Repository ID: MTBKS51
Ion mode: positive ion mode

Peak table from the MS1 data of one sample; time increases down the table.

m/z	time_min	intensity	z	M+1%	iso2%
688.520	16.66	4.8e1	-	-	-
484.487	16.66	3.5e1	-	-	-
429.243	16.67	1.0e2	-	-	-
459.339	16.67	8.8e1	-	-	-
261.147	16.67	8.6e1	-	-	-
751.460	16.67	8.4e1	-	-	-
798.580	16.67	6.3e1	-	-	-
663.454	16.67	5.2e1	-	-	-
395.331	16.67	4.8e1	-	-	-
426.388	16.67	3.7e1	-	-	-
556.447	16.68	1.2e2	-	-	-
410.347	16.68	1.1e2	-	-	-
574.513	16.68	9.8e1	-	-	-
377.299	16.68	6.3e1	-	-	-
421.350	16.68	6.1e1	-	-	-
686.644	16.68	4.6e1	-	-	-
474.376	16.68	4.5e1	-	-	-
549.485	16.68	1.1e2	-	-	-
557.444	16.68	8.9e1	-	-	-
499.396	16.68	8.8e1	-	-	-
783.572	16.68	8.2e1	1	72	-
583.479	16.68	7.8e1	-	-	-
699.559	16.68	7.2e1	-	-	-
453.408	16.68	6.5e1	-	-	-
425.369	16.68	6.4e1	-	-	-
399.305	16.68	6.4e1	-	-	-
793.564	16.68	5.0e1	-	-	-
389.285	16.68	3.9e1	-	-	-
532.374	16.68	3.5e1	-	-	-
531.415	16.69	1.1e2	-	-	-
449.370	16.69	8.8e1	-	-	-
664.650	16.69	8.0e1	-	-	-
599.507	16.69	6.8e1	-	-	-
663.633	16.69	4.6e1	-	-	-
659.610	16.69	4.1e1	-	-	-
405.315	16.69	4.1e1	-	-	-
716.688	16.69	3.6e1	-	-	-
587.479	16.70	1.1e2	-	-	-
601.487	16.70	1.0e2	-	-	-
273.164	16.70	8.6e1	-	-	-
477.408	16.70	8.0e1	-	-	-
647.599	16.70	7.6e1	-	-	-
433.342	16.70	4.8e1	-	-	-
434.361	16.70	3.6e1	-	-	-
551.500	16.71	1.0e2	-	-	-
466.411	16.71	8.5e1	-	-	-
701.558	16.71	8.0e1	-	-	-
644.483	16.71	7.4e1	-	-	-
453.397	16.71	6.7e1	-	-	-
686.625	16.71	6.6e1	-	-	-
555.440	16.71	6.1e1	-	-	-
661.633	16.71	4.2e1	-	-	-
760.568	16.71	3.3e1	-	-	-
459.344	16.72	1.2e2	-	-	-
593.564	16.72	1.1e2	-	-	-
577.532	16.72	8.6e1	-	-	-
539.510	16.72	8.2e1	-	-	-
399.297	16.72	7.7e1	-	-	-
502.406	16.72	6.3e1	-	-	-
704.527	16.72	4.3e1	-	-	-
718.699	16.72	3.8e1	-	-	-
676.638	16.73	9.0e1	-	-	-
597.488	16.73	8.6e1	-	-	-
575.519	16.73	6.4e1	-	-	-
585.498	16.73	5.3e1	-	-	-
500.396	16.73	3.7e1	-	-	-
532.471	16.73	7.7e1	-	-	-
583.585	16.73	5.0e1	-	-	-
488.399	16.73	5.0e1	-	-	-
349.291	16.73	4.3e1	-	-	-
215.129	16.73	3.9e1	-	-	-
622.603	16.74	1.3e2	-	-	-
537.489	16.74	1.1e2	-	-	-
567.549	16.74	7.7e1	-	-	-
699.569	16.74	7.3e1	-	-	-
554.446	16.74	6.0e1	-	-	-
367.310	16.74	5.7e1	-	-	-
702.654	16.74	5.6e1	-	-	-
411.349	16.74	5.5e1	-	-	-
539.430	16.74	5.3e1	-	-	-
832.622	16.74	4.1e1	-	-	-
628.527	16.75	1.2e2	-	-	-
684.575	16.75	9.5e1	-	-	-
610.602	16.75	8.4e1	-	-	-
471.360	16.75	5.9e1	-	-	-
476.395	16.75	5.1e1	-	-	-
786.587	16.75	5.0e1	-	-	-
483.403	16.76	1.1e2	-	-	-
602.542	16.76	1.1e2	-	-	-
617.460	16.76	9.1e1	-	-	-
481.424	16.76	8.7e1	-	-	-
380.316	16.76	7.9e1	-	-	-
599.489	16.76	7.7e1	-	-	-
512.507	16.76	7.2e1	-	-	-
643.529	16.76	7.1e1	-	-	-
449.376	16.76	7.1e1	-	-	-
674.635	16.76	6.9e1	-	-	-
381.312	16.76	5.9e1	-	-	-
690.663	16.76	5.9e1	-	-	-
680.684	16.76	5.6e1	-	-	-
